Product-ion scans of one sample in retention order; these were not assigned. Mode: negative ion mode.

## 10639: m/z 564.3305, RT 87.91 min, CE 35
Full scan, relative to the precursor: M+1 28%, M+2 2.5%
504.3256 999
505.4384 690
462.4382 41

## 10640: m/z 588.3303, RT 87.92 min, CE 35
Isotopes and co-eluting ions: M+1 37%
528.3558 999
529.3068 739

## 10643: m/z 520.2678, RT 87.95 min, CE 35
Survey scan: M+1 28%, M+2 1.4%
433.3350 999
484.0976 69
152.9301 50
475.2778 28
501.4755 27
482.1928 26

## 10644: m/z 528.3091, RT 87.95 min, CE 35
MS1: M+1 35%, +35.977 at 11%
331.3391 999
303.3687 267
259.2621 34
466.9266 32
280.1844 29
432.1745 25
478.4684 25
279.3397 23
287.2826 23

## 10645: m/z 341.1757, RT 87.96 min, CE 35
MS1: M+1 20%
108.9649 999
231.1531 889
323.2859 827
297.2278 423
325.3167 273
322.2657 231
273.0769 122
324.3639 69
321.2843 50
305.1129 49
281.1031 39
178.7972 35
314.3081 35
229.2386 30

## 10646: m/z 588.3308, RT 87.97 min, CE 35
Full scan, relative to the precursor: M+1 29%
528.3497 999
529.4107 583
571.3391 26

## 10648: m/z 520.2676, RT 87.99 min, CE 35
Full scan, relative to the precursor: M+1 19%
433.2659 999
484.3082 52
153.0226 35
502.4835 33
501.4041 32
415.3229 25

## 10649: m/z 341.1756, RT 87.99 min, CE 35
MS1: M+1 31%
231.2228 999
108.9178 940
323.2423 445
273.2766 168
325.3986 144
255.1150 45
279.0845 33
257.2824 32
313.3498 24

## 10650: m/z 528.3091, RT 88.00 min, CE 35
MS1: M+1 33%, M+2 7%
331.3859 999
468.5200 24

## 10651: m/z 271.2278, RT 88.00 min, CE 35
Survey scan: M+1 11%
253.1630 999
235.2273 259
141.0482 182
227.1305 167
251.2705 78
113.0092 57
255.2185 48
127.0293 40
155.0042 35
110.9869 35
241.1976 24
139.1055 23

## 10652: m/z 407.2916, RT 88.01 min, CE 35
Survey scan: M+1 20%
389.3150 999
345.3822 80
145.0605 70
126.9586 67
363.4250 36
390.3028 22

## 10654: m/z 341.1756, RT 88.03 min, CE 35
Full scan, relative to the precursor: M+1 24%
108.8838 999
231.2361 911
323.3896 371
297.2476 219
273.2922 85
322.2408 81
325.2576 68
229.1519 26

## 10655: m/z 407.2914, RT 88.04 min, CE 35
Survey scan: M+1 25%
389.4055 999
126.9918 97
145.1229 88
363.3853 45

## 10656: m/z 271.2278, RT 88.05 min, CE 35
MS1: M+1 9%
225.2725 999
253.2918 885
141.1604 119
113.0292 93
127.1458 89
227.2800 57
155.0280 52
223.2586 30
157.0026 25
197.0848 24
255.2007 23

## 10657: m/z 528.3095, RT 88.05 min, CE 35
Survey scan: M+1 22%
331.3073 999
303.2697 131
468.5190 36

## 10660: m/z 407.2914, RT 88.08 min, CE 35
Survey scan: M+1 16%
389.3092 999
126.9778 112
145.0400 87
363.3973 76

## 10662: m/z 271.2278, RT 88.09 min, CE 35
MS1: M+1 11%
253.2806 999
141.1187 252
235.1794 221
113.0219 135
155.1032 113
255.2129 75
251.2057 58
127.0139 46
227.2551 43
110.9980 38
256.2103 32
167.2129 26
176.9517 25
211.2523 23

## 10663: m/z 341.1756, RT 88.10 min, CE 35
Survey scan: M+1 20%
108.9162 999
231.1257 732
232.2354 254
323.2836 210
109.8990 125
273.1625 117
324.3047 102
325.3293 45
326.1086 25
274.2934 25

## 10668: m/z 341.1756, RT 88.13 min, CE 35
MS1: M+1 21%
108.9104 999
231.1252 772
232.2239 216
297.2628 130
273.2336 119
323.2060 116
109.9333 98
298.2926 48
325.2313 44
274.2129 40
324.2904 30

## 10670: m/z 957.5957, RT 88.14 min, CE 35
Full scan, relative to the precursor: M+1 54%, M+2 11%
479.4722 999
478.3896 389
940.6281 385
584.7090 321
461.4286 244
627.5937 183
629.4734 167
415.3087 140
878.5870 107
628.5457 106
439.8247 104
714.8269 77
685.8345 44

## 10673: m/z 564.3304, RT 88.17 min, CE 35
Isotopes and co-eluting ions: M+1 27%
504.3294 999

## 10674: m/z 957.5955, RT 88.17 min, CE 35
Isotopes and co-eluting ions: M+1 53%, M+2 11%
478.5312 999
861.6117 655
627.2932 468
645.6298 407
391.2127 331
567.7253 313
564.2329 296
345.0385 287
899.6776 218
599.0807 177
925.5826 165
703.1960 153
765.2478 149
358.7401 127

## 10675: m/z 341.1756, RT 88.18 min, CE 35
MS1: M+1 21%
108.9184 999
231.1104 715
232.2281 176
297.2874 146
323.2380 124
273.1123 93
109.9770 88
324.3315 45
298.3067 29
274.2356 26

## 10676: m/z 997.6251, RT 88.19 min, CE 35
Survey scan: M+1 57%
478.4177 999
281.2668 159
480.1231 31

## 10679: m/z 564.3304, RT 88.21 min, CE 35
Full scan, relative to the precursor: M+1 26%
504.3559 999

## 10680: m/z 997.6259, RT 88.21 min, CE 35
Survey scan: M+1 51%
478.2942 999
504.2848 22

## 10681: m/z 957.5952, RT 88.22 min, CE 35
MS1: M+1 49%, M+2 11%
479.4960 999
670.2137 191
876.5743 141
781.2299 124
409.0849 123
282.2922 105
665.6431 60
486.2742 44
301.1073 30

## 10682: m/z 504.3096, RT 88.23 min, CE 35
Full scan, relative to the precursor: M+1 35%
279.2634 999
468.2088 59
241.9857 21

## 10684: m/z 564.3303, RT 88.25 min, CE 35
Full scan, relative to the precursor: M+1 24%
504.3594 999

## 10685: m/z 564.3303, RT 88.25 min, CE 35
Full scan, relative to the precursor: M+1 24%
504.3694 999
505.3362 193

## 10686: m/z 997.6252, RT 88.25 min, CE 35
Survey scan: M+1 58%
478.3555 999

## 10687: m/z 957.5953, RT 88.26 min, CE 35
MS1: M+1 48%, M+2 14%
479.5445 999
627.4809 609
912.3548 602
940.2107 517
878.4329 417
478.6597 320
862.5428 243
766.2786 195
852.2067 187
568.5782 134
439.1659 127
816.9135 124
709.9677 93

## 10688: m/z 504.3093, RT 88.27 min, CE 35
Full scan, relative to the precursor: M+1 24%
279.2638 999
468.2719 39

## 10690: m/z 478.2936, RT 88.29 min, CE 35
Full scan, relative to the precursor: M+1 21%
281.3299 999
282.2927 159

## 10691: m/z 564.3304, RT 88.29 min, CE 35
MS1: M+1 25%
504.3553 999
505.3237 235

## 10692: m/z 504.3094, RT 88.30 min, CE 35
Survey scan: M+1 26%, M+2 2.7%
279.2770 999
468.2414 27

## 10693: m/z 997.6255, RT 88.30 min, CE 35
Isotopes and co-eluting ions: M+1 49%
478.2965 999
479.4206 254
281.2837 125
282.4482 38

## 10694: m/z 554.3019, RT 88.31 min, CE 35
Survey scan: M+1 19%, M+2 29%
504.4297 999

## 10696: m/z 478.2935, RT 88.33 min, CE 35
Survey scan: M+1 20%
281.3000 999
282.2945 436

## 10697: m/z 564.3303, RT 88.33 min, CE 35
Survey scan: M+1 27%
504.3897 999
505.3156 120

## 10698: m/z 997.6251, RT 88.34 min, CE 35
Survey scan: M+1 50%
478.3434 999
281.2103 113
479.3698 60

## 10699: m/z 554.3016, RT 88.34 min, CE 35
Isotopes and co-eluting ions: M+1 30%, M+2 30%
504.3616 999

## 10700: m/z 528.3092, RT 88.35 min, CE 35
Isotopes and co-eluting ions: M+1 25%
331.3555 999
332.3290 226
287.3474 42

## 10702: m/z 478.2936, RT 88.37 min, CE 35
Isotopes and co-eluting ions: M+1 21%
281.3176 999
282.2751 365

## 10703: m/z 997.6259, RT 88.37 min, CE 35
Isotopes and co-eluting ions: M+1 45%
478.3597 999
479.4067 91
281.3594 76

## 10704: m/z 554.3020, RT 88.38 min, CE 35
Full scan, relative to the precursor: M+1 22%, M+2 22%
504.3413 999

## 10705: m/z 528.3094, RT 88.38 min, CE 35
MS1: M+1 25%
331.3524 999
332.3456 207

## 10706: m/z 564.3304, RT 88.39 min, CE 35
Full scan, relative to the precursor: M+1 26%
506.3661 999
505.3638 991
504.6152 201

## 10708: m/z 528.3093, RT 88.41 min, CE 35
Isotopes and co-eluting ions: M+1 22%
331.3257 999

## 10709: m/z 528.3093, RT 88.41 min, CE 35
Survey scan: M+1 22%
331.3157 999
332.3906 216
287.3364 44

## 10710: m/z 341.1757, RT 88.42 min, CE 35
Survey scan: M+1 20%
108.9467 999
231.1675 813
323.3034 246
297.3371 140
273.1627 108
322.2855 64
326.2331 55
325.1919 45
324.2042 40
182.8720 21

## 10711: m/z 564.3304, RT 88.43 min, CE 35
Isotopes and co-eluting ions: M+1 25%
505.4059 999
506.3856 720
504.5627 173

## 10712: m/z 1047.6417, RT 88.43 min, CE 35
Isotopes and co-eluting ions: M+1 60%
528.4973 999
568.2549 44
1011.6074 39
530.3920 24
331.3558 22

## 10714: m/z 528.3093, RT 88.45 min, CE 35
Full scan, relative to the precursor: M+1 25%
331.2974 999

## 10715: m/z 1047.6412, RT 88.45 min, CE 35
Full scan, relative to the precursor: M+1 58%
528.3875 999
331.2965 134
478.4814 75
341.3514 35
1011.4807 28
769.5245 27

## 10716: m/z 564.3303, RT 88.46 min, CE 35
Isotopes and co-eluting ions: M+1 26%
505.3740 999
506.3546 839
504.5898 232

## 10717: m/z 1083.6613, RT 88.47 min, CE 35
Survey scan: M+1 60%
1022.4904 999
566.1887 646
1059.7775 265
518.3442 213
781.4816 211
985.2925 188
564.4835 181
1040.6274 126

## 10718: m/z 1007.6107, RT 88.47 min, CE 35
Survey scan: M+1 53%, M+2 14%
856.6975 999
744.9446 668
357.0478 406
741.9657 268

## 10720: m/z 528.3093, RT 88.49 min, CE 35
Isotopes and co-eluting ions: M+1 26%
331.3165 999

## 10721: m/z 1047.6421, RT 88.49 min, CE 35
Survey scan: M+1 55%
528.4181 999
331.3996 170
478.5394 107
568.3285 40

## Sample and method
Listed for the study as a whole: food metagenome, blank sample
Instrument: LTQ-FT (Thermo Fisher Scientific)
Sample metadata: organism: food metagenome; food: Pork sausage Vienna
Dataset: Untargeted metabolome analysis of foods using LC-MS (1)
